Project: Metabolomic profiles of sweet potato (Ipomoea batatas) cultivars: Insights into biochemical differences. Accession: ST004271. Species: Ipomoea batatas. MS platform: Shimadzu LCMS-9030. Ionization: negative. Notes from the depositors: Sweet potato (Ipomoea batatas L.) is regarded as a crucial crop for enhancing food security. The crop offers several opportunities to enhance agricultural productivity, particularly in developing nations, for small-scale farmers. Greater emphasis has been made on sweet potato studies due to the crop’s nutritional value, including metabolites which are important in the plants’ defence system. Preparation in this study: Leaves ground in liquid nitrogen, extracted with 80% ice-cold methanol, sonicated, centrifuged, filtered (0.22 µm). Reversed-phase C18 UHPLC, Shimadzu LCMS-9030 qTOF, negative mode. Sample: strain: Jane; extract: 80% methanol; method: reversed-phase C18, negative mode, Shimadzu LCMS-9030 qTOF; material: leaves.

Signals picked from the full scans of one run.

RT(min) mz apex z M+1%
6.92 474.3657 1.1e3 - -
6.93 605.1834 2.2e3 1 52
6.93 579.8599 1.8e3 - -
6.93 596.2829 2.5e3 - -
6.93 576.7932 1.3e3 - -
6.93 594.9632 1.1e3 - -
6.94 694.2019 1.9e3 - -
6.94 279.2331 1.5e3 - -
6.94 576.9968 1.2e3 - -
6.94 577.9909 2.4e3 - -
6.94 515.3237 2.3e3 - -
6.94 593.5161 1.6e3 - -
6.94 594.8841 1.3e3 2 102
6.94 573.2466 1.1e3 - -
6.95 620.1944 1.7e3 - -
6.95 615.2483 1.4e3 - -
6.95 553.3021 1.2e3 - -
6.95 593.5320 1.3e3 - -
6.95 578.2344 1.2e3 - -
6.95 578.0056 2.2e3 - -
6.95 593.9612 1.7e3 - -
6.95 564.4536 1.5e3 - -
6.95 564.4881 1.2e3 - -
6.95 594.9312 1.1e3 - -
6.96 593.7818 1.2e3 1 58
6.96 579.8298 1.4e3 - -
6.97 579.8823 1.5e3 - -
6.97 507.2640 1.2e3 - -
6.97 552.3030 2.5e3 - -
6.97 531.1467 2.1e3 - -
6.97 564.4716 2.3e3 - -
6.98 577.8795 2.6e3 - -
6.98 578.8762 2.2e3 - -
6.98 577.6772 1.5e3 - -
6.98 662.2650 1.7e3 - -
6.98 561.4792 1.7e3 - -
6.99 594.0551 1.7e3 2 51
6.99 604.2356 1.6e3 - -
6.99 578.4971 1.3e3 - -
6.99 593.1599 1.2e3 - -
6.99 433.2290 3.3e3 1 20
6.99 578.5412 1.8e3 - -
6.99 543.1473 1.6e3 1 44
7.00 578.1768 2.3e3 - -
7.00 594.4391 1.6e3 - -
7.00 577.8510 1.3e3 - -
7.00 593.1192 1.8e3 - -
7.00 505.4168 1.4e3 - -
7.00 577.5630 1.2e3 - -
7.00 572.2978 1.1e3 - -
7.01 593.5485 1.3e3 - -
7.01 577.6431 1.2e3 - -
7.01 577.8205 1.1e3 - -
7.01 499.2689 3.9e3 1 28
7.01 577.3852 1.0e3 - -
7.02 863.3882 3.8e3 - -
7.02 578.3788 1.7e3 - -
7.02 511.2090 1.5e3 - -
7.02 578.0679 1.5e3 - -
7.02 515.1999 3.7e3 2 66
7.02 577.0801 1.4e3 - -
7.02 578.5499 1.3e3 - -
7.02 541.2702 1.7e3 - -
7.02 577.9210 1.3e3 - -
7.03 577.4328 3.5e3 - -
7.03 295.2281 1.3e3 - -
7.03 561.4576 1.3e3 - -
7.03 577.6009 1.2e3 - -
7.03 679.3937 1.2e3 1 50
7.04 715.3686 1.3e3 - -
7.04 811.3459 1.1e3 - -
7.04 864.3917 1.9e3 1 29
7.04 519.2731 1.7e3 - -
7.04 578.5190 1.4e3 - -
7.04 593.1352 1.3e3 - -
7.04 431.3467 2.1e3 - -
7.05 499.2087 3.0e3 - -
7.05 577.5776 1.1e3 - -
7.05 443.3455 1.4e3 - -
7.05 664.3847 2.1e3 - -
7.05 543.2554 1.2e3 - -
7.05 587.3448 1.2e3 1 43
7.06 577.5221 1.2e3 - -
7.06 870.3785 1.7e3 1 50
7.06 565.4552 1.7e3 - -
7.06 354.2040 1.3e3 - -
7.06 520.4077 1.2e3 - -
7.07 593.4037 1.3e3 - -
7.07 556.3012 2.1e3 1 44
7.07 951.5582 1.3e3 - -
7.07 420.2243 1.2e3 - -
7.07 520.4238 1.0e3 - -
7.08 522.2754 2.8e3 - -
7.08 616.3026 2.6e3 - -
7.08 651.2807 1.9e3 1 34
7.09 766.5265 2.4e3 - -
7.09 950.5551 2.2e3 - -
7.09 573.2919 1.8e3 - -
7.09 507.3096 1.5e3 - -
7.09 569.2747 1.0e3 - -
